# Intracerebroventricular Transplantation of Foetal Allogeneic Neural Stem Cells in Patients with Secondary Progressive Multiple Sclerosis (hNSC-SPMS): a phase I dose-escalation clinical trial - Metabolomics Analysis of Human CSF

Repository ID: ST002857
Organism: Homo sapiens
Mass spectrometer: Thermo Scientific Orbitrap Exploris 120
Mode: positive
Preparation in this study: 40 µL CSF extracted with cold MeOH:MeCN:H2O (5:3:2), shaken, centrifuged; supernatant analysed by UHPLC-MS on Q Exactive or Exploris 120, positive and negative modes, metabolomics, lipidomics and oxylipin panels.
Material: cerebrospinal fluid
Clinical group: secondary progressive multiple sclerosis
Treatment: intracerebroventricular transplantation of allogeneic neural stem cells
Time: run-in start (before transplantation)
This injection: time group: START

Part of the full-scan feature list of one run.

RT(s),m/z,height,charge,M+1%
4,114.0216,6.9e4,-,-
4,106.5202,6.6e4,-,-
4,415.0369,5.6e4,-,-
4,77.5003,5.4e4,-,-
4,74.0964,6.3e5,-,-
4,113.0296,1.0e5,-,-
5,224.9885,6.1e4,-,-
5,184.9855,7.2e5,-,-
5,156.9906,1.8e5,-,-
5,112.5198,8.6e4,-,-
5,300.0552,6.5e4,-,-
5,109.5243,5.6e4,-,-
6,115.9642,2.7e5,-,-
6,90.5071,8.1e5,-,-
6,68.9935,7.6e5,-,-
6,161.9696,1.3e5,-,-
6,98.0161,1.3e5,-,-
6,114.5258,7.3e4,-,-
6,110.5417,7.0e4,-,-
6,159.9629,6.4e4,-,-
6,119.0295,1.9e5,-,-
6,87.5058,9.1e4,-,-
6,101.0117,9.0e4,-,-
6,86.5057,6.2e4,-,-
6,100.1123,5.2e4,-,-
6,97.9690,1.0e5,-,-
7,165.9829,8.7e4,-,-
7,170.4880,9.2e4,-,-
7,157.1223,5.2e4,-,-
7,239.1490,5.2e4,-,-
7,101.0117,1.1e5,-,-
7,113.0295,6.2e4,-,-
8,141.9833,5.3e4,-,-
9,90.5071,6.3e5,-,-
9,98.0161,1.1e5,-,-
9,115.9642,2.2e5,-,-
9,100.5129,5.9e4,-,-
9,122.0683,5.4e4,-,-
10,83.0856,5.6e4,-,-
10,115.9642,2.0e5,-,-
10,103.5093,5.3e4,-,-
11,130.9046,5.4e4,-,-
12,153.0910,5.2e4,-,-
12,78.4998,5.4e4,-,-
12,112.5196,6.9e4,-,-
13,118.0864,7.4e5,-,-
13,224.1281,5.2e4,-,-
13,298.2458,5.6e4,-,-
13,107.0199,2.1e5,-,-
13,143.9589,1.1e5,-,-
13,98.0161,1.1e5,-,-
14,90.5071,5.7e5,-,-
14,184.9855,4.6e5,-,-
14,101.0118,9.0e4,-,-
14,68.9935,6.9e5,-,-
14,87.5058,6.4e4,-,-
14,85.0285,5.5e4,-,-
15,78.5004,6.0e4,-,-
15,143.9590,1.0e5,-,-
16,98.0162,7.9e4,-,-
16,112.5197,6.2e4,-,-
17,101.0118,8.3e4,-,-
17,98.0161,7.9e4,-,-
17,181.9959,5.3e4,-,-
18,184.9855,4.6e5,-,-
18,115.0173,5.3e4,-,-
19,102.1279,9.2e4,-,-
19,119.0295,1.1e5,-,-
19,98.0161,8.0e4,-,-
19,171.1015,5.6e4,-,-
19,87.5049,6.4e4,-,-
20,115.9642,1.8e5,-,-
21,159.9649,7.2e4,-,-
22,101.0117,6.8e4,-,-
22,101.0599,6.7e4,-,-
22,99.5145,9.5e4,-,-
22,149.9559,5.8e4,-,-
22,669.1751,5.7e4,-,-
22,87.5057,6.9e4,-,-
22,111.5302,5.4e4,-,-
23,90.5071,4.2e5,-,-
24,98.0161,7.6e4,-,-
24,99.5151,9.7e4,-,-
24,476.3220,9.6e4,-,-
24,119.0294,9.1e4,-,-
24,101.0118,8.1e4,-,-
25,112.5197,5.7e4,-,-
25,86.5056,5.2e4,-,-
26,90.5071,4.8e5,-,-
27,119.0294,1.1e5,-,-
27,333.0474,6.2e4,-,-
27,90.5072,4.5e5,-,-
28,113.0295,6.6e4,-,-
28,83.0856,5.7e4,-,-
28,101.0599,6.7e4,-,-
29,119.0294,9.0e4,-,-
29,184.9855,4.1e5,-,-
29,87.5056,6.3e4,-,-
29,113.0295,6.0e4,-,-
29,177.9797,5.2e4,-,-
31,119.0294,1.3e5,-,-
31,101.0118,7.7e4,-,-
31,98.0162,9.1e4,-,-
33,100.0141,1.5e5,-,-
33,115.9642,1.7e5,-,-
33,87.5056,5.2e4,-,-
33,90.5071,4.2e5,-,-
33,119.5168,6.2e4,-,-
34,119.0295,1.5e5,-,-
34,99.5143,9.4e4,-,-
34,118.0864,7.9e5,1,7
34,87.5057,6.4e4,-,-
34,112.5194,6.0e4,-,-
34,98.0159,7.9e4,-,-
35,113.0295,6.0e4,-,-
35,296.9656,3.7e5,-,-
35,233.6179,2.7e5,2,36
35,134.9890,2.0e5,-,-
35,104.5416,1.9e5,-,-
35,253.9436,1.5e5,-,-
35,146.4969,1.3e5,-,-
35,243.5537,9.3e4,-,-
35,248.9005,9.3e4,-,-
35,214.9124,6.9e4,-,-
36,102.0341,8.8e5,-,-
36,103.5517,7.1e5,-,-
36,103.0533,5.3e5,-,-
36,239.9667,5.0e5,-,-
36,110.5417,3.0e5,-,-
36,232.9230,1.9e5,-,-
36,93.0389,1.8e5,-,-
36,88.0233,1.8e5,-,-
36,318.9085,1.8e5,-,-
36,92.5225,1.8e5,-,-
36,82.0225,1.8e5,-,-
36,271.9165,1.7e5,-,-
36,341.9246,1.2e5,-,-
36,92.5406,1.2e5,-,-
36,317.5728,1.1e5,-,-
36,93.0337,1.1e5,-,-
36,354.0818,9.2e4,-,-
36,122.5371,8.9e4,-,-
36,275.9469,8.8e4,-,-
36,155.5022,8.5e4,-,-
36,90.0284,8.3e4,-,-
36,273.9495,7.4e5,-,-
36,124.0413,5.5e5,-,-
36,167.0128,4.7e5,-,-
36,143.9968,4.4e5,-,-
36,99.5314,3.8e5,-,-
36,91.0276,3.3e5,-,-
36,257.9772,3.0e5,-,-
36,165.0509,2.9e5,-,-
36,107.0398,2.8e5,-,-
36,280.0630,2.8e5,-,-
36,172.0454,2.3e5,-,-
36,286.9584,2.2e5,-,-
36,103.5482,2.1e5,-,-
36,280.5632,2.0e5,-,-
36,109.5608,2.0e5,-,-
36,90.0455,1.7e5,-,-
36,270.0310,1.7e5,-,-
36,423.9550,1.6e5,-,-
36,171.0435,1.6e5,-,-
36,84.9598,1.5e5,-,-
36,284.0801,1.4e5,-,-
36,245.9947,1.4e5,-,-
36,400.9388,1.3e5,-,-
36,99.0442,1.2e5,-,-
36,143.0485,1.2e5,-,-
36,76.0395,1.1e5,-,-
36,128.5198,1.1e5,-,-
36,111.0606,1.1e5,-,-
36,260.0102,1.0e5,-,-
36,182.9625,1.0e5,-,-
36,263.0030,9.8e4,-,-
36,177.0509,9.4e4,-,-
36,283.0262,9.3e4,-,-
36,244.0521,9.2e4,-,-
36,281.5625,8.5e4,-,-
36,250.9335,8.4e4,-,-
36,288.9559,8.1e4,-,-
36,221.6179,7.8e4,-,-
36,113.0398,7.6e4,-,-
36,286.0193,6.4e4,-,-
36,218.9837,5.6e5,1,19
36,170.0410,5.0e5,-,-
36,98.0346,4.3e5,-,-
36,139.5273,3.7e5,-,-
36,103.5426,3.6e5,-,-
36,82.0395,3.5e5,-,-
36,448.2907,3.4e5,1,30
36,80.0344,3.2e5,-,-
36,156.0506,3.2e5,-,-
36,284.0215,2.7e5,-,-
36,118.0351,2.6e5,-,-
36,243.0536,2.4e5,-,-
36,142.0350,2.4e5,-,-
36,103.5608,2.3e5,-,-
36,156.0142,2.0e5,-,-
36,119.0141,1.7e5,-,-
36,282.0310,1.6e5,-,-
36,309.9746,1.6e5,-,-
36,161.0294,1.5e5,-,-
36,92.5414,1.4e5,-,-
36,141.0271,1.3e5,-,-
36,78.0370,1.2e5,-,-
36,216.9507,1.2e5,-,-
36,170.0298,1.1e5,-,-
36,193.0458,9.2e4,-,-
36,424.9562,9.0e4,-,-
36,287.0268,8.2e4,-,-
36,202.9707,7.2e4,-,-
36,299.9650,7.2e4,-,-
36,177.0244,7.1e4,-,-
36,124.0244,7.0e4,-,-
36,399.2591,6.5e4,-,-
36,98.5350,6.0e4,-,-
36,141.0510,7.8e5,-,-
36,103.0546,3.8e5,-,-
36,97.0533,3.7e5,-,-
36,95.5458,2.8e5,-,-
36,261.0055,2.5e5,-,-
36,286.0259,2.2e5,-,-
36,134.0450,2.1e5,-,-
36,317.0723,2.0e5,-,-
36,103.0506,1.9e5,-,-
36,227.9445,1.3e5,-,-
36,87.5344,1.2e5,-,-
36,281.0615,1.2e5,-,-
36,425.9527,1.1e5,-,-
36,231.0350,1.1e5,-,-
36,172.0386,1.0e5,-,-
36,164.0669,9.9e4,-,-
36,105.0424,9.5e4,-,-
36,262.0065,9.4e4,-,-
36,268.9480,8.7e4,-,-
36,111.5582,8.3e4,-,-
36,288.0234,7.3e4,-,-
36,81.0331,7.1e4,-,-
36,207.9857,6.9e4,-,-
36,402.9364,5.9e4,-,-
37,168.0506,6.0e5,1,13
37,103.0540,5.3e5,-,-
37,71.5307,4.6e5,-,-
37,97.5517,3.7e5,-,-
37,244.9468,3.2e5,-,-
37,127.0391,3.0e5,-,-
37,218.1570,2.7e5,-,-
37,242.6231,2.2e5,-,-
37,195.0615,2.0e5,-,-
37,75.0323,1.9e5,-,-
37,250.9605,1.7e5,-,-
37,84.0345,1.7e5,-,-
37,108.0733,1.5e5,-,-
37,206.6491,1.2e5,-,-
37,80.5321,1.2e5,-,-
37,159.0139,1.1e5,-,-
37,287.9593,8.9e4,-,-
37,239.0164,8.8e4,-,-
37,188.1282,8.4e4,-,-
37,174.0247,7.8e4,-,-
37,355.9799,7.6e4,-,-
37,90.0551,5.3e4,-,-
37,74.0964,7.6e5,-,-
37,133.0973,2.8e5,-,-
37,87.0806,2.4e5,-,-
37,325.0889,1.7e5,-,-
37,140.5261,1.4e5,-,-
37,130.5221,8.5e4,-,-
37,130.0863,3.1e5,-,-
37,160.1808,1.8e5,-,-
37,337.9695,8.3e4,-,-
37,268.9605,6.9e5,1,22
37,140.0683,5.7e5,-,-
37,156.0768,4.4e5,-,-
37,291.9765,4.0e5,-,-
37,404.9229,3.3e5,-,-
37,472.9106,2.3e5,-,-
37,540.8985,2.2e5,-,-
37,215.0877,1.0e5,-,-
37,418.8749,9.6e4,-,-
37,382.9410,9.5e4,-,-
38,522.9000,7.4e5,1,35
38,590.8874,6.6e5,1,32
38,250.9499,3.0e5,-,-
38,659.8764,2.6e5,1,63
38,426.9174,2.2e5,-,-
38,738.8601,1.1e5,-,-
38,406.9200,1.1e5,-,-
38,782.8503,5.2e5,2,59
38,795.8513,1.8e5,-,-
38,796.8484,1.7e5,-,-
38,358.9299,1.5e5,-,-
38,298.1875,1.4e5,-,-
38,728.8605,1.4e5,-,-
38,236.9068,1.2e5,-,-
38,562.8927,9.6e4,-,-
38,850.8377,5.7e5,1,39
38,714.8630,4.7e5,2,44
38,918.8254,3.2e5,2,59
38,817.3459,2.7e5,-,-
38,646.8757,2.6e5,-,-
38,885.3325,2.5e5,-,-
38,749.3577,2.3e5,-,-
38,851.3391,2.3e5,2,97
38,372.8818,2.1e5,-,-
38,177.9961,2.0e5,-,-
38,681.3702,1.9e5,-,-
38,259.0641,1.8e5,-,-
38,806.3482,1.7e5,-,-
38,953.3203,1.6e5,2,181
38,790.8380,1.3e5,-,-
38,908.3294,1.2e5,-,-
38,334.9150,1.2e5,-,-
39,952.8192,8.9e5,1,32
39,963.8162,6.8e5,1,36
39,191.0767,6.5e5,-,-
39,726.3616,6.5e5,2,134
39,623.8790,6.3e5,-,-
39,760.3554,6.0e5,2,81
39,220.9345,5.9e5,-,-
39,794.3490,5.7e5,2,146
39,658.3744,5.2e5,-,-
39,696.8458,4.1e5,-,-
39,930.3238,4.0e5,2,117
39,560.8711,3.5e5,-,-
39,964.3181,2.8e5,2,85
39,624.3803,2.3e5,-,-
39,589.8854,2.2e5,-,-
39,152.9471,2.0e5,-,-
39,99.5313,1.9e5,-,-
39,508.8570,1.9e5,-,-
39,644.8320,1.9e5,-,-
39,824.8323,1.7e5,-,-
39,745.8464,1.6e5,-,-
39,688.8573,1.6e5,-,-
39,599.0017,1.6e5,-,-
39,181.0835,1.6e5,-,-
39,874.3363,1.5e5,-,-
39,809.8237,1.4e5,1,68
39,722.8518,1.3e5,-,-
39,772.3545,1.2e5,-,-
39,156.0421,1.1e5,-,-
39,742.8387,1.1e5,-,-
39,839.3402,7.7e5,-,-
39,288.9223,7.1e5,-,-
39,293.2087,6.8e5,1,18
39,862.3363,6.1e5,2,109
39,828.3427,6.0e5,2,76
39,880.8189,5.8e5,-,-
39,424.8971,4.6e5,-,-
39,801.8350,4.3e5,-,-
39,835.8292,4.3e5,-,-
39,169.0947,4.1e5,-,-
39,185.0420,4.1e5,-,-
39,356.9099,3.9e5,-,-
39,381.2976,3.9e5,-,-
39,492.8842,3.7e5,-,-
39,304.8944,3.7e5,-,-
39,146.1652,3.6e5,-,-
39,707.1694,3.5e5,1,54
39,665.8612,3.2e5,-,-
39,903.8162,3.1e5,-,-
39,441.1886,2.8e5,-,-
39,832.8199,2.4e5,-,-
39,775.8282,2.2e5,-,-
39,937.8100,2.1e5,-,-
39,166.0475,2.1e5,-,-
39,847.3268,2.1e5,-,-
39,291.1931,2.1e5,-,-
39,900.8079,2.1e5,-,-
39,636.1477,1.9e5,-,-
39,779.8403,1.9e5,-,-
39,707.8415,1.8e5,3,103
39,209.1148,1.5e5,-,-
39,575.1060,1.4e5,-,-
39,892.8192,1.3e5,-,-
39,181.0471,1.3e5,-,-
39,203.2231,1.2e5,-,-
39,787.8287,1.2e5,-,-
39,650.8505,8.0e5,-,-
39,718.8379,6.7e5,-,-
39,310.9129,6.1e5,-,-
39,174.9380,5.1e5,-,-
39,365.1934,4.7e5,-,-
39,901.8115,4.0e5,-,-
39,321.2401,4.0e5,-,-
39,106.9507,3.7e5,-,-
39,406.9525,3.5e5,-,-
39,327.0516,3.4e5,-,-
39,411.0938,3.4e5,1,23
39,474.9402,3.2e5,-,-
39,244.9236,3.0e5,-,-
39,176.1223,2.6e5,-,-
39,178.0587,2.3e5,-,-
39,319.2244,2.1e5,-,-
39,383.2041,2.1e5,-,-
39,240.9672,1.8e5,-,-
39,106.0266,1.7e5,-,-
